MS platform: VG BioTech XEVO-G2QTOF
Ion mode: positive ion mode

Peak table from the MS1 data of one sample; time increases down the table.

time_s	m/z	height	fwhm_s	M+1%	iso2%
457	153.134	1.5e2	2	-	-
457	130.965	1.5e2	1	-	-
457	140.996	1.4e2	4	-	-
457	181.160	1.2e2	3	-	-
457	141.981	1.5e2	2	-	-
457	275.200	1.4e2	4	-	-
457	147.929	1.9e2	1	-	-
457	139.991	1.9e2	2	-	-
457	453.268	1.2e2	2	-	-
458	251.201	1.8e2	1	-	-
458	497.266	1.8e2	1	-	-
458	163.038	2.3e2	2	-	-
458	199.165	1.3e2	2	-	-
459	188.956	1.9e2	2	-	-
459	130.050	1.7e2	2	-	-
459	197.152	1.3e2	2	-	-
459	293.203	1.2e2	2	-	-
459	435.256	2.2e2	2	-	-
459	190.960	1.5e2	2	-	-
459	156.986	1.3e2	2	-	-
459	130.965	1.3e2	2	-	-
459	111.519	2.5e2	3	-	-
459	128.948	1.9e2	2	-	-
459	147.935	1.5e2	2	-	-
460	115.964	1.4e2	2	-	-
460	269.206	1.5e2	1	-	-
460	148.061	1.4e2	6	-	-
460	90.506	3.9e2	2	-	-
460	158.002	1.8e2	2	-	-
461	139.988	3.7e2	4	-	-
461	169.980	2.7e2	2	-	-
461	171.147	1.3e2	3	-	-
461	156.991	2.1e2	6	-	-
462	223.985	1.9e2	9	-	-
462	142.124	1.4e2	6	-	-
463	158.965	2.9e2	3	-	-
463	251.202	2.5e2	4	-	-
463	128.951	1.7e2	3	-	-
463	169.973	1.6e2	4	-	-
463	225.182	1.5e2	3	-	-
463	190.953	1.2e2	3	-	-
463	307.170	1.2e2	5	-	-
464	186.954	1.4e2	6	-	-
464	188.954	1.2e2	4	-	-
464	131.534	1.5e2	6	-	-
464	149.931	1.4e2	5	-	-
464	269.208	1.9e2	1	-	-
464	163.043	1.4e2	3	-	-
464	90.508	2.0e2	3	-	-
464	169.087	1.6e2	3	-	-
465	451.251	1.9e2	2	-	-
465	140.993	1.5e2	4	-	-
465	213.184	2.6e2	1	-	-
465	186.982	1.7e2	6	-	-
465	91.503	1.6e2	2	-	-
465	102.032	1.5e2	3	-	-
465	153.128	2.1e2	2	-	-
465	113.016	2.1e2	2	-	-
465	511.191	2.0e2	1	-	-
465	223.989	1.9e2	8	-	-
465	293.211	1.2e2	5	-	-
466	142.123	1.5e2	2	-	-
466	167.143	1.3e2	2	-	-
466	224.164	2.4e2	10	-	-
466	295.225	1.8e2	3	-	-
466	130.966	1.4e2	3	-	-
466	199.171	2.6e2	2	-	-
466	251.198	2.2e2	6	-	-
466	141.984	1.9e2	2	-	-
466	225.191	1.6e2	1	-	-
466	195.994	1.7e2	3	-	-
467	250.997	1.3e2	3	-	-
467	199.991	1.3e2	2	-	-
467	154.967	1.2e2	1	-	-
467	269.213	2.5e2	2	-	-
467	452.253	1.3e2	3	-	-
467	1003.319	1.5e2	5	-	-
467	153.131	1.4e2	2	-	-
467	130.964	1.9e2	2	-	-
467	188.959	1.5e2	3	-	-
467	223.994	1.5e2	2	-	-
467	126.972	1.4e2	2	-	-
467	163.035	1.3e2	3	-	-
468	1003.575	1.4e2	2	-	-
468	112.518	2.1e2	2	-	-
468	171.148	1.6e2	4	-	-
468	307.166	1.5e2	3	-	-
468	128.947	1.3e2	2	-	-
468	147.931	1.6e2	4	-	-
468	148.060	1.5e2	2	-	-
468	91.503	1.4e2	1	-	-
468	213.183	1.9e2	2	-	-
468	142.122	1.6e2	4	-	-
469	185.152	1.5e2	4	-	-
469	169.973	1.2e2	1	-	-
469	113.017	1.9e2	3	-	-
469	381.073	1.8e2	1	-	-
469	181.157	1.5e2	6	-	-
469	130.047	1.4e2	2	-	-
469	199.170	2.0e2	3	-	-
